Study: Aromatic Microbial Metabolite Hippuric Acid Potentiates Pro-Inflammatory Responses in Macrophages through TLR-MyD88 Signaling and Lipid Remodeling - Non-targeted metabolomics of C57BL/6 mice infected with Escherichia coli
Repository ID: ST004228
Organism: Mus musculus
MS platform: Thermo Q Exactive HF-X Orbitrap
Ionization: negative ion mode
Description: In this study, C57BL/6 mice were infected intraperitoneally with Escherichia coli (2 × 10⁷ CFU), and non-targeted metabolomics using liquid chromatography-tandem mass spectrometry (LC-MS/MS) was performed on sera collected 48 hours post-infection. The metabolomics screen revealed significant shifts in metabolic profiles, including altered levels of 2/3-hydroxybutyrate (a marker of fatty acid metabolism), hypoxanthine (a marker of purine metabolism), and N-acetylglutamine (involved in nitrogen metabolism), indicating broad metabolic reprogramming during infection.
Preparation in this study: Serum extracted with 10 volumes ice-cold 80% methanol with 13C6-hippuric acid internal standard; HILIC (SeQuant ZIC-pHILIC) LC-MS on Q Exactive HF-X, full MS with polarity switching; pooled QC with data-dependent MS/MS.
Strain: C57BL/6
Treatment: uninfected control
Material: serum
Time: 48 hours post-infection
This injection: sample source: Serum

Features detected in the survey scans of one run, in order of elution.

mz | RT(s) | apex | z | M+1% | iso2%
67.2323 | 967 | 4.9e5 | - | - | -
764.7406 | 967 | 4.7e5 | - | - | -
110.2175 | 967 | 4.6e5 | - | - | -
404.8704 | 967 | 4.5e5 | - | - | -
661.4502 | 967 | 4.4e5 | - | - | -
153.2026 | 967 | 3.5e5 | - | - | -
126.7096 | 967 | 3.4e5 | - | - | -
202.9528 | 968 | 3.4e6 | - | - | -
378.8864 | 968 | 2.9e6 | - | - | -
250.9400 | 968 | 1.8e6 | - | - | -
167.9608 | 968 | 1.6e6 | - | - | -
666.2820 | 968 | 1.5e6 | 2 | 57 | -
73.7275 | 968 | 1.3e6 | - | - | -
527.3310 | 968 | 1.0e6 | - | - | -
590.8157 | 968 | 9.5e5 | - | - | -
844.7236 | 968 | 9.4e5 | - | - | -
431.8685 | 968 | 8.6e5 | - | - | -
642.7789 | 968 | 8.6e5 | - | - | -
315.4020 | 968 | 7.1e5 | - | - | -
719.0975 | 968 | 5.2e5 | - | - | -
643.7986 | 968 | 4.8e5 | - | - | -
749.4144 | 968 | 4.5e5 | - | - | -
473.8467 | 968 | 4.2e5 | - | - | -
480.3341 | 968 | 3.1e5 | - | - | -
100.9775 | 968 | 2.9e5 | - | - | -
393.8640 | 969 | 3.9e6 | - | - | -
426.8499 | 969 | 3.9e6 | - | - | -
162.9568 | 969 | 1.6e6 | - | - | -
287.8997 | 969 | 1.5e6 | - | - | -
732.0935 | 969 | 1.4e6 | - | - | -
389.8777 | 969 | 1.3e6 | - | - | -
767.4157 | 969 | 9.4e5 | - | - | -
303.9091 | 969 | 8.8e5 | - | - | -
228.9407 | 969 | 7.6e5 | - | - | -
162.9655 | 969 | 7.2e5 | - | - | -
228.9215 | 969 | 6.8e5 | - | - | -
347.8735 | 969 | 6.1e5 | - | - | -
144.9720 | 969 | 5.6e5 | - | - | -
162.9534 | 969 | 5.3e5 | - | - | -
758.7554 | 969 | 4.7e5 | - | - | -
507.3345 | 969 | 4.6e5 | - | - | -
280.8951 | 969 | 4.2e5 | - | - | -
931.6955 | 969 | 4.0e5 | - | - | -
162.9722 | 969 | 3.6e5 | - | - | -
325.9044 | 969 | 3.6e5 | - | - | -
100.9938 | 969 | 2.9e5 | - | - | -
164.9781 | 969 | 2.8e5 | - | - | -
362.8768 | 969 | 2.7e5 | - | - | -
228.9266 | 970 | 1.8e6 | - | - | -
294.8962 | 970 | 9.7e5 | - | - | -
614.8021 | 970 | 8.3e5 | - | - | -
162.9429 | 970 | 5.1e5 | - | - | -
427.3515 | 970 | 4.6e5 | - | - | -
779.7319 | 970 | 4.2e5 | - | - | -
84.9907 | 970 | 3.9e5 | - | - | -
537.8327 | 970 | 3.2e5 | - | - | -
324.8852 | 971 | 2.7e6 | - | - | -
86.9747 | 971 | 2.2e6 | - | - | -
334.8861 | 971 | 1.1e6 | - | - | -
168.9617 | 971 | 9.7e5 | - | - | -
567.8022 | 971 | 7.5e5 | - | - | -
342.8957 | 971 | 6.0e5 | - | - | -
683.7749 | 971 | 5.5e5 | - | - | -
208.9543 | 971 | 2.8e5 | - | - | -
693.7632 | 972 | 8.5e5 | - | - | -
122.9704 | 972 | 7.2e5 | - | - | -
746.7460 | 972 | 5.5e5 | - | - | -
534.8164 | 972 | 2.9e5 | - | - | -
408.8554 | 974 | 4.9e6 | 1 | 6 | -
375.8694 | 974 | 3.8e6 | 1 | 9 | -
620.7849 | 974 | 1.2e6 | 1 | 16 | -
673.7671 | 974 | 1.1e6 | - | - | -
461.8380 | 974 | 1.0e6 | - | - | -
587.7988 | 974 | 9.1e5 | - | - | -
640.7816 | 974 | 7.9e5 | - | - | -
409.3570 | 974 | 5.9e5 | 2 | 53 | -
355.8732 | 975 | 4.9e6 | 1 | 8 | -
94.9806 | 975 | 4.8e6 | - | - | -
456.8351 | 975 | 4.1e6 | 1 | 4 | 8
160.9495 | 975 | 3.5e6 | - | - | -
522.8069 | 975 | 2.6e6 | - | - | -
562.7998 | 975 | 1.4e6 | - | - | -
500.8252 | 975 | 7.8e5 | - | - | -
401.8511 | 975 | 7.7e5 | - | - | -
840.7018 | 975 | 7.1e5 | - | - | -
726.7499 | 975 | 5.9e5 | - | - | -
487.8193 | 975 | 5.0e5 | - | - | -
376.3711 | 975 | 4.4e5 | - | - | -
662.7760 | 975 | 3.7e5 | - | - | -
560.7982 | 975 | 3.0e5 | - | - | -
668.7646 | 975 | 2.8e5 | - | - | -
628.7718 | 976 | 1.6e6 | - | - | -
734.7367 | 976 | 7.1e5 | - | - | -
100.9879 | 976 | 5.2e5 | - | - | -
356.3750 | 976 | 4.9e5 | - | - | -
552.7885 | 976 | 2.9e5 | - | - | -
434.8371 | 977 | 9.1e5 | - | - | -
100.9869 | 977 | 8.9e5 | - | - | -
302.8908 | 977 | 6.3e5 | - | - | -
381.8547 | 977 | 5.3e5 | - | - | -
454.8335 | 977 | 4.9e5 | - | - | -
372.8783 | 977 | 4.9e5 | - | - | -
648.7685 | 977 | 4.2e5 | - | - | -
681.7537 | 977 | 3.5e5 | - | - | -
701.7503 | 977 | 3.4e5 | - | - | -
593.7839 | 977 | 2.8e5 | - | - | -
288.8960 | 978 | 1.2e6 | - | - | -
284.8987 | 978 | 9.6e5 | - | - | -
363.8603 | 978 | 9.5e5 | - | - | -
383.8565 | 978 | 6.6e5 | - | - | -
595.7859 | 978 | 4.5e5 | - | - | -
100.9837 | 978 | 3.7e5 | - | - | -
328.8884 | 978 | 3.4e5 | - | - | -
486.8163 | 978 | 3.0e5 | - | - | -
856.6756 | 978 | 2.5e5 | - | - | -
689.7412 | 978 | 2.4e5 | - | - | -
472.8090 | 979 | 1.0e6 | - | - | -
538.7812 | 979 | 7.9e5 | - | - | -
380.8518 | 979 | 6.1e5 | - | - | -
446.8236 | 979 | 5.7e5 | - | - | -
222.9241 | 979 | 5.3e5 | - | - | -
644.7456 | 979 | 4.7e5 | - | - | -
578.7735 | 979 | 4.3e5 | - | - | -
371.8471 | 979 | 3.9e5 | - | - | -
442.8243 | 979 | 3.8e5 | - | - | -
750.7103 | 979 | 3.5e5 | - | - | -
636.7583 | 979 | 3.0e5 | - | - | -
140.9657 | 979 | 2.5e5 | - | - | -
366.8444 | 980 | 2.9e6 | - | - | -
432.8163 | 980 | 2.6e6 | 1 | 4 | 14
274.8874 | 980 | 1.4e6 | - | - | -
424.8296 | 980 | 7.7e5 | 1 | 22 | -
340.8591 | 980 | 6.2e5 | - | - | -
244.9319 | 980 | 6.0e5 | - | - | -
266.9140 | 980 | 4.1e5 | - | - | -
180.9323 | 980 | 3.8e5 | - | - | -
603.7731 | 980 | 3.4e5 | - | - | -
516.7989 | 980 | 2.8e5 | - | - | -
314.8799 | 980 | 2.7e5 | - | - | -
495.8065 | 980 | 2.6e5 | - | - | -
591.7639 | 980 | 2.5e5 | - | - | -
256.9182 | 980 | 2.3e5 | - | - | -
326.8519 | 981 | 3.9e6 | - | - | -
161.9576 | 981 | 1.1e6 | - | - | -
115.0765 | 981 | 1.1e6 | - | - | -
328.8501 | 981 | 5.1e5 | - | - | -
368.8425 | 981 | 3.7e5 | - | - | -
409.8381 | 981 | 2.7e5 | - | - | -
660.7201 | 981 | 2.4e5 | - | - | -
260.8800 | 983 | 4.6e6 | 1 | 2 | 12
200.9421 | 983 | 1.8e6 | - | - | -
156.9521 | 983 | 8.8e5 | - | - | -
304.8699 | 983 | 6.0e5 | - | - | -
488.7831 | 983 | 4.7e5 | - | - | -
554.7551 | 983 | 4.5e5 | - | - | -
450.8112 | 983 | 2.5e5 | - | - | -
282.8879 | 983 | 2.5e5 | - | - | -
139.9757 | 984 | 4.2e6 | - | - | -
162.9478 | 984 | 1.4e6 | - | - | -
234.8948 | 984 | 1.3e6 | - | - | -
448.7905 | 984 | 1.1e6 | - | - | -
382.8185 | 984 | 1.1e6 | - | - | -
140.9397 | 984 | 8.5e5 | - | - | -
296.8952 | 984 | 4.4e5 | - | - | -
396.8258 | 984 | 3.0e5 | - | - | -
440.8034 | 984 | 2.7e5 | - | - | -
252.9054 | 984 | 2.6e5 | - | - | -
342.8258 | 985 | 1.7e6 | 1 | 4 | 18
157.1234 | 985 | 1.5e6 | - | - | -
356.8332 | 985 | 3.2e5 | - | - | -
570.7292 | 985 | 2.9e5 | - | - | -
384.8166 | 985 | 2.7e5 | - | - | -
450.7885 | 985 | 2.6e5 | - | - | -
84.0092 | 986 | 3.8e6 | - | - | -
76.9701 | 986 | 3.2e5 | - | - | -
194.9082 | 986 | 2.9e5 | - | - | -
504.7575 | 986 | 2.7e5 | - | - | -
95.9858 | 987 | 3.5e6 | - | - | -
276.8540 | 987 | 1.8e6 | - | - | -
398.7924 | 987 | 6.9e5 | - | - | -
464.7643 | 987 | 6.6e5 | - | - | -
290.8614 | 987 | 6.0e5 | - | - | -
320.8438 | 987 | 4.6e5 | - | - | -
278.8521 | 987 | 3.3e5 | - | - | -
177.9315 | 987 | 3.1e5 | - | - | -
74.9679 | 987 | 2.6e5 | - | - | -
72.9698 | 988 | 3.9e6 | - | - | -
198.9055 | 988 | 2.6e6 | 1 | 3 | 14
154.9156 | 988 | 2.0e6 | - | - | -
260.9059 | 988 | 8.0e5 | - | - | -
480.7385 | 988 | 5.1e5 | - | - | -
216.9161 | 988 | 4.5e5 | - | - | -
119.0017 | 988 | 4.5e5 | - | - | -
141.9737 | 988 | 4.2e5 | - | - | -
183.9655 | 988 | 3.2e5 | - | - | -
97.9839 | 988 | 2.3e5 | - | - | -
236.8615 | 989 | 3.4e6 | 1 | 2 | 20
219.1757 | 989 | 3.3e6 | - | - | -
358.7999 | 989 | 9.6e5 | - | - | -
336.8180 | 989 | 3.1e5 | - | - | -
174.9521 | 989 | 2.6e5 | - | - | -
360.7982 | 989 | 2.5e5 | - | - | -
250.8688 | 990 | 6.8e5 | - | - | -
292.8281 | 990 | 4.8e5 | - | - | -
312.8693 | 990 | 3.6e5 | - | - | -
374.7738 | 990 | 3.1e5 | - | - | -
496.7126 | 990 | 2.7e5 | - | - | -
306.8353 | 990 | 2.5e5 | - | - | -
414.7665 | 992 | 3.6e5 | - | - | -
372.8072 | 993 | 3.1e5 | - | - | -
494.7459 | 994 | 2.5e5 | - | - | -
72.9698 | 995 | 2.0e6 | - | - | -
78.9591 | 995 | 9.1e5 | - | - | -
412.7997 | 996 | 3.1e5 | - | - | -
78.9589 | 997 | 8.5e5 | - | - | -
470.7971 | 998 | 2.5e5 | - | - | -
96.9698 | 1000 | 9.1e5 | - | - | -
448.8151 | 1000 | 3.8e5 | - | - | -
116.9286 | 1001 | 1.8e6 | - | - | -
78.9591 | 1002 | 9.6e5 | - | - | -
340.8591 | 1002 | 3.0e5 | - | - | -
176.9610 | 1003 | 5.2e5 | - | - | -
410.8591 | 1003 | 5.1e5 | - | - | -
454.8233 | 1003 | 2.9e5 | - | - | -
143.1078 | 1004 | 1.5e6 | - | - | -
194.9061 | 1004 | 1.4e6 | - | - | -
191.0199 | 1004 | 1.1e6 | - | - | -
432.8411 | 1004 | 6.0e5 | - | - | -
196.9388 | 1005 | 4.5e6 | - | - | -
94.9930 | 1005 | 4.9e5 | - | - | -
162.9602 | 1005 | 4.6e5 | - | - | -
228.9320 | 1005 | 3.1e5 | - | - | -
157.1235 | 1008 | 1.5e6 | - | - | -
176.9609 | 1008 | 6.3e5 | - | - | -
138.0198 | 1009 | 2.0e6 | - | - | -
194.9061 | 1010 | 2.3e6 | - | - | -
96.9698 | 1010 | 9.5e5 | - | - | -
218.9208 | 1010 | 9.4e5 | - | - | -
258.9133 | 1010 | 8.9e5 | - | - | -
84.0092 | 1011 | 3.5e6 | - | - | -
116.9286 | 1011 | 2.5e6 | - | - | -
143.1078 | 1011 | 1.6e6 | - | - | -
219.1757 | 1012 | 3.3e6 | - | - | -
191.0200 | 1012 | 2.3e6 | - | - | -
274.8824 | 1012 | 1.5e6 | - | - | -
234.9238 | 1012 | 1.3e6 | - | - | -
438.8491 | 1012 | 4.1e5 | - | - | -
324.8853 | 1012 | 2.5e5 | - | - | -
416.8671 | 1013 | 1.0e6 | 1 | 4 | -
174.9522 | 1013 | 5.1e5 | - | - | -
614.8138 | 1014 | 2.9e5 | - | - | -
121.0295 | 1017 | 1.2e6 | - | - | -
129.0921 | 1017 | 5.9e5 | - | - | -
236.9314 | 1017 | 5.0e5 | - | - | -
116.9286 | 1018 | 2.5e6 | - | - | -
234.9237 | 1018 | 1.5e6 | - | - | -
214.9369 | 1018 | 1.1e6 | - | - | -
94.9930 | 1018 | 5.3e5 | - | - | -
592.8318 | 1018 | 4.9e5 | - | - | -
194.9060 | 1021 | 2.5e6 | - | - | -
138.0197 | 1021 | 2.1e6 | - | - | -
234.9237 | 1021 | 1.9e6 | - | - | -
91.0221 | 1021 | 1.7e6 | - | - | -
143.1078 | 1021 | 1.7e6 | - | - | -
157.1234 | 1021 | 1.6e6 | - | - | -
84.0091 | 1024 | 3.4e6 | - | - | -
87.0452 | 1024 | 7.3e5 | - | - | -
191.0199 | 1028 | 2.9e6 | - | - | -
194.9060 | 1028 | 2.3e6 | - | - | -
570.8496 | 1028 | 7.1e5 | 1 | 5 | -
219.1756 | 1030 | 3.4e6 | - | - | -
394.8849 | 1030 | 1.6e6 | - | - | -
143.1078 | 1030 | 1.4e6 | - | - | -
156.9443 | 1030 | 3.3e5 | - | - | -
78.9591 | 1032 | 1.2e6 | - | - | -
218.9208 | 1034 | 7.6e5 | - | - | -
174.9612 | 1034 | 4.8e5 | - | - | -
116.9286 | 1037 | 2.6e6 | - | - | -
84.0092 | 1038 | 3.6e6 | - | - | -
196.9388 | 1041 | 4.4e6 | - | - | -
194.9061 | 1042 | 2.4e6 | - | - | -
143.1078 | 1042 | 1.8e6 | - | - | -
91.0221 | 1042 | 1.8e6 | - | - | -
157.1235 | 1042 | 1.6e6 | - | - | -
115.0765 | 1042 | 1.2e6 | - | - | -
121.0296 | 1042 | 1.2e6 | - | - | -
96.9698 | 1042 | 1.1e6 | - | - | -
94.9930 | 1042 | 6.9e5 | - | - | -
121.0295 | 1045 | 1.2e6 | - | - | -
234.9238 | 1046 | 2.2e6 | - | - | -
86.9748 | 1046 | 2.0e6 | - | - | -
100.9857 | 1046 | 1.2e6 | - | - | -
78.9591 | 1046 | 1.2e6 | - | - | -
116.9286 | 1047 | 2.4e6 | - | - | -
138.0197 | 1047 | 2.3e6 | - | - | -
157.1235 | 1047 | 1.7e6 | - | - | -
89.0245 | 1047 | 6.6e5 | - | - | -
166.9938 | 1049 | 6.0e5 | - | - | -
143.1078 | 1051 | 1.7e6 | - | - | -
121.0295 | 1051 | 1.3e6 | - | - | -
84.0092 | 1052 | 3.7e6 | - | - | -
116.9286 | 1052 | 2.5e6 | - | - | -
93.0346 | 1054 | 3.0e6 | - | - | -
194.9060 | 1054 | 2.2e6 | - | - | -
219.1757 | 1055 | 3.3e6 | - | - | -
234.9238 | 1055 | 2.0e6 | - | - | -
115.0765 | 1055 | 1.0e6 | - | - | -
94.9930 | 1055 | 7.8e5 | - | - | -
214.9369 | 1060 | 1.3e6 | - | - | -
96.9698 | 1060 | 9.8e5 | - | - | -
115.0765 | 1063 | 1.0e6 | - | - | -
234.9237 | 1065 | 1.9e6 | - | - | -
548.8676 | 1065 | 1.2e6 | 1 | 5 | -
84.0091 | 1066 | 3.4e6 | - | - | -
191.0200 | 1066 | 2.9e6 | - | - | -
372.9030 | 1066 | 2.2e6 | - | - | -
176.9609 | 1066 | 8.2e5 | - | - | -
94.9928 | 1069 | 9.2e5 | - | - | -
219.1756 | 1070 | 3.5e6 | - | - | -
93.0346 | 1070 | 2.9e6 | - | - | -
78.9591 | 1070 | 1.3e6 | - | - | -
115.0765 | 1070 | 1.0e6 | - | - | -
414.8593 | 1070 | 2.4e5 | - | - | -
116.9286 | 1071 | 2.6e6 | - | - | -
234.9237 | 1071 | 1.9e6 | - | - | -
138.0197 | 1072 | 2.1e6 | - | - | -
191.0199 | 1074 | 2.6e6 | - | - | -
94.9929 | 1075 | 8.8e5 | - | - | -
121.0295 | 1076 | 1.2e6 | - | - | -
124.0404 | 1076 | 2.6e5 | - | - | -
196.9388 | 1079 | 3.7e6 | - | - | -
84.0091 | 1079 | 3.5e6 | - | - | -
138.0197 | 1079 | 2.0e6 | - | - | -
115.0764 | 1079 | 1.0e6 | - | - | -
91.0221 | 1080 | 1.5e6 | - | - | -
572.8256 | 1080 | 2.6e5 | - | - | -
234.9361 | 1082 | 1.4e6 | - | - | -
352.8596 | 1082 | 4.0e5 | - | - | -
93.0346 | 1083 | 2.8e6 | - | - | -
176.9609 | 1083 | 7.4e5 | - | - | -
96.9698 | 1084 | 9.4e5 | - | - | -
121.0295 | 1085 | 1.2e6 | - | - | -
115.0765 | 1085 | 1.0e6 | - | - | -
91.0221 | 1086 | 1.8e6 | - | - | -
94.9928 | 1086 | 9.9e5 | - | - | -
93.0346 | 1091 | 2.7e6 | - | - | -
234.9237 | 1091 | 2.2e6 | - | - | -
143.1078 | 1091 | 1.5e6 | - | - | -
87.0452 | 1091 | 6.3e5 | - | - | -
116.9286 | 1092 | 2.5e6 | - | - | -
121.0296 | 1092 | 1.2e6 | - | - | -
394.8731 | 1093 | 3.8e5 | - | - | -
91.0221 | 1094 | 1.6e6 | 1 | 3 | -
248.8872 | 1094 | 3.0e5 | - | - | -
219.1756 | 1095 | 3.2e6 | - | - | -
194.9060 | 1095 | 2.2e6 | - | - | -
191.0199 | 1096 | 2.6e6 | - | - | -
138.0197 | 1096 | 2.1e6 | - | - | -
234.9361 | 1098 | 1.5e6 | 1 | 2 | -
166.0544 | 1098 | 9.1e5 | - | - | -
174.9603 | 1098 | 4.1e5 | - | - | -
90.9714 | 1098 | 2.4e5 | - | - | -
94.9807 | 1099 | 4.8e6 | - | - | -
214.9369 | 1099 | 1.4e6 | - | - | -
396.8611 | 1099 | 2.9e5 | - | - | -
94.9925 | 1102 | 1.1e6 | - | - | -
100.9856 | 1105 | 6.9e5 | - | - | -
74.9938 | 1105 | 3.3e5 | - | - | -
548.8551 | 1105 | 3.2e5 | - | - | -
93.0346 | 1107 | 2.8e6 | - | - | -
234.9237 | 1107 | 1.9e6 | - | - | -
234.9360 | 1107 | 1.5e6 | - | - | -
87.0452 | 1107 | 6.5e5 | - | - | -
406.8407 | 1107 | 2.4e5 | - | - | -
116.9285 | 1108 | 2.4e6 | - | - | -
194.9060 | 1108 | 2.2e6 | - | - | -
138.0197 | 1108 | 2.2e6 | - | - | -
143.1077 | 1108 | 1.4e6 | - | - | -
526.8855 | 1108 | 1.2e6 | - | - | -
94.9929 | 1108 | 1.1e6 | - | - | -
115.0764 | 1108 | 1.1e6 | - | - | -
351.9244 | 1108 | 2.8e5 | - | - | -
157.1234 | 1109 | 1.7e6 | - | - | -
214.9369 | 1109 | 1.3e6 | - | - | -
275.8822 | 1109 | 9.8e5 | - | - | -
272.8879 | 1109 | 4.1e5 | - | - | -
91.0221 | 1110 | 1.7e6 | - | - | -
116.9285 | 1112 | 2.3e6 | - | - | -
101.0608 | 1112 | 1.0e6 | - | - | -
256.8717 | 1112 | 3.9e5 | - | - | -
78.9591 | 1113 | 1.2e6 | - | - | -
129.0921 | 1113 | 5.3e5 | - | - | -
352.9252 | 1113 | 3.1e5 | - | - | -
96.9697 | 1115 | 1.0e6 | - | - | -
100.9856 | 1115 | 5.9e5 | - | - | -
174.9612 | 1115 | 5.1e5 | - | - | -
358.9069 | 1115 | 2.7e5 | - | - | -
216.9255 | 1117 | 9.6e5 | - | - | -
87.0452 | 1117 | 6.4e5 | - | - | -
94.9929 | 1119 | 1.2e6 | - | - | -
